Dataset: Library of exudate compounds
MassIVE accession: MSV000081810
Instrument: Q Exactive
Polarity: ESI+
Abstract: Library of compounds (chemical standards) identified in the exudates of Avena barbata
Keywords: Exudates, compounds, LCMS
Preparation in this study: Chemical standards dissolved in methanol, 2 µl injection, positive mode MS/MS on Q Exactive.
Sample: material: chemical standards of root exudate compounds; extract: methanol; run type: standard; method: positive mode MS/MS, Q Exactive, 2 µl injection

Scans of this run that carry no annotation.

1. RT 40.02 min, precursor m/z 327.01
98.985/100%
174.993/52%
251.001/17%

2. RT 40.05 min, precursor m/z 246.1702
55.055/4%
71.050/6%
83.086/49%
95.087/5%
101.060/5%
101.097/8%
110.001/5%
111.045/11%
128.954/7%
129.055/58%
141.091/8%
147.066/40%
176.129/5%
211.133/52%
213.044/6%
229.144/100%
230.148/8%

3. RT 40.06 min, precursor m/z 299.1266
57.071/6%
114.962/3%
130.939/42%
153.014/8%
187.002/100%
243.065/19%

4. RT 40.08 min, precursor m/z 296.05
88.077/3%
91.058/2%
184.020/30%
223.977/11%
225.045/4%
240.083/20%
241.988/10%
250.989/100%
269.035/52%

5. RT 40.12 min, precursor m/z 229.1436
55.055/38%
57.071/4%
71.050/7%
83.087/100%
88.077/6%
101.061/30%
101.097/5%
111.045/54%
128.954/9%
129.055/61%
141.092/7%
147.066/51%
211.134/22%
229.140/5%

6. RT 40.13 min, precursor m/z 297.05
59.003/3%
62.977/3%
88.077/8%
128.954/6%
184.020/52%
223.978/9%
234.918/4%
240.083/23%
241.989/9%
250.988/100%
251.991/4%
269.036/66%
270.040/5%

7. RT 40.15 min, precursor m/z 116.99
56.966/17%
58.066/11%
59.050/3%
59.074/17%
70.066/25%
71.069/2%
71.953/8%
72.045/3%
72.082/2%
88.077/100%
89.080/7%
98.976/52%
99.045/2%
99.979/2%
116.987/72%

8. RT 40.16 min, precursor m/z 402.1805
78.058/4%
81.013/4%
91.058/8%
128.954/6%
167.056/21%
185.879/5%
221.085/19%
223.065/9%
225.044/69%
227.023/7%
239.096/87%
240.097/8%
295.105/100%
296.106/20%
299.062/27%
313.115/9%
369.122/25%
385.152/27%

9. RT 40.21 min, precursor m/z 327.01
98.985/100%
128.954/2%
174.993/53%
251.001/23%
327.009/2%

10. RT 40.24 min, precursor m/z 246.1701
54.058/5%
55.055/7%
63.062/5%
71.050/5%
71.087/5%
83.086/50%
90.892/5%
101.060/7%
101.097/7%
111.045/28%
129.055/66%
141.091/10%
147.066/51%
211.133/71%
229.144/100%

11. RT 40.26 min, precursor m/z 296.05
73.009/3%
87.112/3%
88.077/5%
129.136/3%
130.864/4%
133.843/3%
142.027/3%
184.020/40%
217.860/3%
223.978/16%
225.043/5%
240.083/21%
241.989/13%
250.989/100%
269.036/81%
296.046/5%

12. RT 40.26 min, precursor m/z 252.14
56.974/3%
58.991/3%
59.050/9%
98.985/26%
104.108/52%
132.102/5%
136.063/3%
152.048/4%
197.118/5%
223.976/40%
241.988/100%
242.991/16%

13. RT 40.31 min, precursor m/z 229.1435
55.055/44%
58.986/4%
71.050/8%
83.087/100%
88.076/7%
101.061/46%
101.097/5%
111.045/59%
128.954/8%
129.055/72%
147.066/45%
193.123/6%
194.812/5%
208.160/5%
211.134/11%

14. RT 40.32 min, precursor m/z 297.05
88.076/6%
128.954/6%
184.020/44%
185.024/4%
223.978/16%
240.083/24%
241.989/8%
250.988/100%
251.990/4%
269.035/68%
270.036/4%

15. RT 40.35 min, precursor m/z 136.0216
59.050/1%
62.979/1%
62.983/1%
73.066/1%
81.071/1%
91.055/2%
93.071/1%
109.066/1%
116.987/1%
134.089/1%
136.022/100%

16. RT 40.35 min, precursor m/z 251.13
59.050/9%
98.985/3%
117.091/3%
149.060/20%
205.123/37%
206.127/4%
223.978/35%
233.118/100%
234.122/9%
241.988/77%
251.128/2%

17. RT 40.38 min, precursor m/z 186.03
88.022/19%
121.009/3%
139.019/3%
163.019/100%
164.023/3%
181.029/92%

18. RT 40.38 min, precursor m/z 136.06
136.022/29%
136.062/100%

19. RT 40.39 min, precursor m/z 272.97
55.016/3%
95.087/4%
225.873/4%
272.971/100%

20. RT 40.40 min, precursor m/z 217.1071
55.055/2%
83.050/4%
89.061/10%
101.060/6%
111.045/31%
129.055/17%
147.066/4%
155.071/52%
156.074/4%
173.081/83%
174.085/4%
199.097/12%
217.108/100%

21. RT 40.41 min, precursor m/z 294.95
101.060/3%
123.081/2%
157.050/24%
184.020/9%
203.092/17%
223.977/8%
240.083/7%
241.988/8%
250.989/97%
269.036/63%
294.953/100%

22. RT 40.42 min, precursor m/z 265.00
223.978/40%
241.988/100%
247.243/6%
256.004/34%

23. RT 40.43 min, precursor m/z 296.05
156.830/3%
184.020/21%
209.825/3%
212.874/3%
223.977/6%
240.083/6%
241.988/6%
250.989/100%
269.036/58%
296.046/4%

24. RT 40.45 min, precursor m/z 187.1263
83.086/13%
88.022/87%
104.993/9%
105.049/5%
130.939/2%
142.069/2%
163.019/30%
164.022/6%
181.029/30%
182.033/6%
187.127/100%

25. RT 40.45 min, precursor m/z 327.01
98.985/100%
174.993/50%
251.001/22%
327.010/3%

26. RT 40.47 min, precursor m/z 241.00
105.034/6%
183.930/4%
195.139/5%
213.993/100%
223.134/6%
223.169/4%
223.978/58%
232.004/59%

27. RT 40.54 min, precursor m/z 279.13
57.071/12%
147.092/93%
148.096/4%
149.024/100%
150.027/4%
167.035/2%
205.087/4%

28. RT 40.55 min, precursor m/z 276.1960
57.071/11%
157.050/12%
161.097/6%
163.113/5%
177.128/14%
203.108/5%
217.160/3%
220.134/9%
233.191/13%
234.186/100%
235.189/10%
259.170/4%
276.197/65%

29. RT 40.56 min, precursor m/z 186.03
83.087/5%
88.022/45%
104.993/17%
121.009/2%
128.954/7%
163.019/100%
164.022/3%
181.029/100%

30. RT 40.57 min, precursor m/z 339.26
88.077/12%
89.080/4%
89.108/10%
114.962/5%
161.097/3%
195.086/2%
203.108/3%
219.747/3%
220.134/14%
234.186/10%
243.958/3%
259.170/2%
264.194/3%
276.197/100%
277.199/10%
305.211/4%
305.819/2%
339.257/4%
